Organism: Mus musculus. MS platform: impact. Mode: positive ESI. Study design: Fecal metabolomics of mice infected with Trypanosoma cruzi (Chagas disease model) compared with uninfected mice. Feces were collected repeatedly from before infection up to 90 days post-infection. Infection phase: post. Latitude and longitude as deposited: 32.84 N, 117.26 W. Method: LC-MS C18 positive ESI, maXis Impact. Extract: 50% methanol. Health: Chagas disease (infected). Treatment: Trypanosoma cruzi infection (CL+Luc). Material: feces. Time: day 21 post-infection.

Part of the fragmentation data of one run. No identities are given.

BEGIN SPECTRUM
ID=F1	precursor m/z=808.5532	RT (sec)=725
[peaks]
    117.0969   54
    157.1284   49
    175.1378   42
    186.1291   29
    388.2475   35
    409.2690   52
    417.2659   47
    438.2899   37
    446.2861   35
    447.2990   29
    467.3105   34
    475.3099   39
    475.8135   36
    496.3347   29
    504.3303   51
    505.3362   40
    525.3523   31
    533.3502   42
    554.3766   31
    562.3728   39
    563.3765   30
    620.4182   33
    679.4562   31
    737.5023   42
    753.5049   29
    759.8591   32
    795.5417   37
    808.5553   999
END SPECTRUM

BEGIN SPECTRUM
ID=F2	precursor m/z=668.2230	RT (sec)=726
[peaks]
    117.0973   367
    158.9700   313
    226.9546   415
    380.2486   346
    409.2692   395
    438.2928   503
    447.2918   479
    460.3026   362
    467.3104   706
    476.3020   323
    496.3337   389
    496.8352   286
    505.3242   322
    525.3563   431
    525.8538   367
    547.3608   273
    554.3771   539
    563.3721   343
    583.3915   280
    592.3833   266
    605.4063   268
    612.4128   269
    621.4127   396
    648.6895   479
    665.9597   734
    666.2103   999
    666.4577   671
    666.7093   411
END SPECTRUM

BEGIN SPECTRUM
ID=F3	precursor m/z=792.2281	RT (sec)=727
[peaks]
    99.0871   360
    117.0979   767
    157.1280   416
    175.1388   430
    186.1296   387
    233.1781   329
    395.2587   376
    409.2705   531
    419.2647   439
    424.2731   534
    438.2917   782
    447.2954   521
    453.2964   624
    467.3122   448
    482.3157   600
    511.3415   427
    525.3569   519
    540.3574   374
    554.3733   536
    569.3790   444
    621.4186   468
    679.4592   341
    709.4707   448
    737.5001   346
    744.8484   654
    745.1799   999
    745.5184   509
    789.5407   337
END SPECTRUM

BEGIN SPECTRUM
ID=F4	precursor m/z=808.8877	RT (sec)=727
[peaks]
    117.0983   95
    175.1373   47
    380.2504   45
    388.2462   41
    409.2712   47
    417.2644   64
    438.2938   78
    446.2902   95
    447.2932   74
    467.3076   60
    475.3108   80
    496.3318   52
    504.3297   77
    505.3318   56
    525.3495   40
    533.3467   57
    533.8470   44
    562.3716   60
    563.3795   44
    591.3871   41
    621.4191   55
    679.4594   38
    695.4606   39
    737.5057   45
    753.5047   39
    759.8543   44
    760.1906   43
    808.8895   999
END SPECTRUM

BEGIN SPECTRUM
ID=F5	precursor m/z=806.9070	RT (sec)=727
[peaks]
    99.0876   410
    117.0974   999
    157.1277   605
    175.1379   931
    186.1293   557
    233.1807   393
    388.2484   494
    389.2516   436
    405.2466   514
    417.2688   435
    438.2881   519
    446.7860   420
    447.2954   785
    467.3148   627
    475.3113   706
    482.3139   451
    496.3325   653
    504.3301   672
    504.8295   593
    505.3360   601
    525.3547   497
    533.3523   497
    563.3759   417
    579.3699   425
    679.4607   565
    737.5037   532
    753.4869   443
    795.5435   619
END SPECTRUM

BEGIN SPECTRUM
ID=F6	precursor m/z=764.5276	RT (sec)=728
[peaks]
    117.0972   79
    175.1379   82
    186.1305   62
    380.2495   76
    389.2515   55
    409.2718   131
    438.2908   113
    438.7945   56
    447.2934   78
    467.3120   109
    467.8116   58
    496.3332   106
    525.3522   86
    563.3759   68
    583.3945   58
    621.4195   58
    679.4633   76
    737.5064   100
    744.8477   596
    745.1838   727
    745.5158   439
    745.8523   178
    746.1876   90
    760.5289   91
    760.8655   185
    761.1937   94
    761.5302   56
    764.5298   999
END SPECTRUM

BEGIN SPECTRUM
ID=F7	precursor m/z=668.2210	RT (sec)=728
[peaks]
    87.0511   334
    117.0978   447
    133.0907   246
    226.9536   263
    380.2511   319
    409.2706   401
    431.2870   309
    438.2928   462
    438.7909   270
    447.2880   299
    467.3151   521
    489.3223   263
    496.3316   522
    505.3252   263
    525.3577   629
    525.8558   373
    554.3729   440
    563.3699   340
    583.3869   334
    612.4200   367
    621.4087   347
    639.3907   286
    648.4399   421
    648.6892   464
    665.9577   693
    666.2084   800
    666.4579   999
    666.7026   457
END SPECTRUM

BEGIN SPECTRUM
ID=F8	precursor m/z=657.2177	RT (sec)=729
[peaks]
    117.0959   592
    380.2460   660
    389.2545   468
    409.2702   782
    424.2747   468
    431.2843   527
    438.2919   752
    453.2980   546
    467.3117   763
    483.3025   426
    489.3285   592
    496.3306   999
    504.3288   439
    511.3378   495
    512.3292   485
    512.8316   404
    525.3505   977
    525.8495   466
    541.3499   445
    547.3647   474
    554.3693   512
    563.3761   488
    570.3691   480
    583.3959   511
    583.8951   468
    599.3880   440
    628.4133   472
    653.4149   458
END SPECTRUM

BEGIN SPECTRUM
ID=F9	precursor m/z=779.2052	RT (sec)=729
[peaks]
    117.0967   60
    157.1271   54
    175.1372   58
    186.1289   41
    233.1809   43
    380.2504   42
    409.2701   62
    433.2819   40
    438.2896   52
    447.2964   41
    460.3076   78
    467.3098   63
    489.3226   58
    489.8263   42
    496.3322   49
    505.3332   48
    518.3462   68
    525.3517   40
    547.3665   40
    563.3792   48
    621.4208   49
    679.4605   47
    737.5020   55
    759.5244   56
    759.8536   79
    760.1949   52
    776.7750   40
    779.2056   999
END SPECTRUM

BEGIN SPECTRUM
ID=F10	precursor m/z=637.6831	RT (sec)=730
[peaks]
    117.0965   56
    226.9574   85
    380.2480   59
    389.2500   93
    395.2517   56
    409.2743   95
    424.2790   70
    438.2887   65
    438.7946   57
    447.2908   69
    460.8126   55
    467.3112   68
    467.8062   65
    489.3223   49
    511.3415   53
    525.3599   60
    525.8659   68
    533.3461   48
    554.3735   86
    555.3751   50
    563.3768   60
    584.3896   65
    623.4200   98
    634.1795   201
    634.4307   182
    634.6730   122
    634.9276   98
    637.6816   999
END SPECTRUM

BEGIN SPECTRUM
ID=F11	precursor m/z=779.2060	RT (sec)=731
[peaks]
    99.0876   44
    117.0972   62
    175.1396   55
    380.2468   46
    402.2615   50
    409.2715   41
    431.2852   59
    433.2806   41
    438.2910   50
    447.2946   44
    460.3017   63
    467.3125   70
    489.3236   55
    496.3315   39
    505.3315   36
    518.3434   37
    525.3510   60
    554.3685   36
    563.3802   38
    605.4072   42
    621.4222   41
    665.4499   35
    737.4992   45
    759.5177   62
    759.8541   61
    760.1888   46
    776.7750   35
    779.2034   999
END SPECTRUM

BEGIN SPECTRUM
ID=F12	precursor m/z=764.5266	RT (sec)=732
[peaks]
    117.0970   65
    175.1394   53
    351.2278   57
    380.2507   61
    389.2543   57
    409.2685   80
    438.2914   100
    438.7953   46
    447.2942   85
    467.3154   124
    496.3319   100
    496.8326   50
    505.3332   70
    525.3550   99
    554.3755   54
    563.3768   53
    621.4205   57
    679.4633   58
    737.5037   85
    744.8465   655
    745.1816   670
    745.5162   401
    745.8502   205
    746.1863   72
    760.5229   61
    760.8625   142
    761.1911   59
    764.5295   999
END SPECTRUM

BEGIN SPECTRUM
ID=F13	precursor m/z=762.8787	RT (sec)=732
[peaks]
    117.0980   43
    157.1275   40
    175.1379   45
    389.2513   40
    409.2682   44
    438.2915   55
    467.3074   56
    496.3336   57
    525.3555   42
    563.3875   49
    583.3931   40
    737.5024   61
    744.8473   348
    745.1821   295
    745.5129   174
    745.8489   71
    759.5217   705
    759.8566   999
    760.1909   673
    760.5270   424
    760.8615   136
    761.1921   54
END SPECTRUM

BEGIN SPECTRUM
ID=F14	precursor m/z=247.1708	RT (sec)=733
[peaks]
    107.0665   54
    124.0932   999
    148.0931   236
    165.1190   100
END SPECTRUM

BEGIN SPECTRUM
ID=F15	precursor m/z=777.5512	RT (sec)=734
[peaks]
    108.0898   290
    117.0996   676
    137.1115   256
    186.1281   300
    215.1529   290
    389.2611   409
    431.2786   427
    433.2851   318
    447.2996   318
    460.3008   303
    460.8028   272
    467.3209   280
    489.3333   246
    496.3335   285
    496.8423   326
    505.3257   383
    554.3718   282
    563.3779   370
    612.4179   290
    679.4705   298
    694.0023   323
    759.5228   427
    759.8535   626
    760.1970   424
    774.1932   763
    774.5281   833
    774.8634   999
    775.1948   435
END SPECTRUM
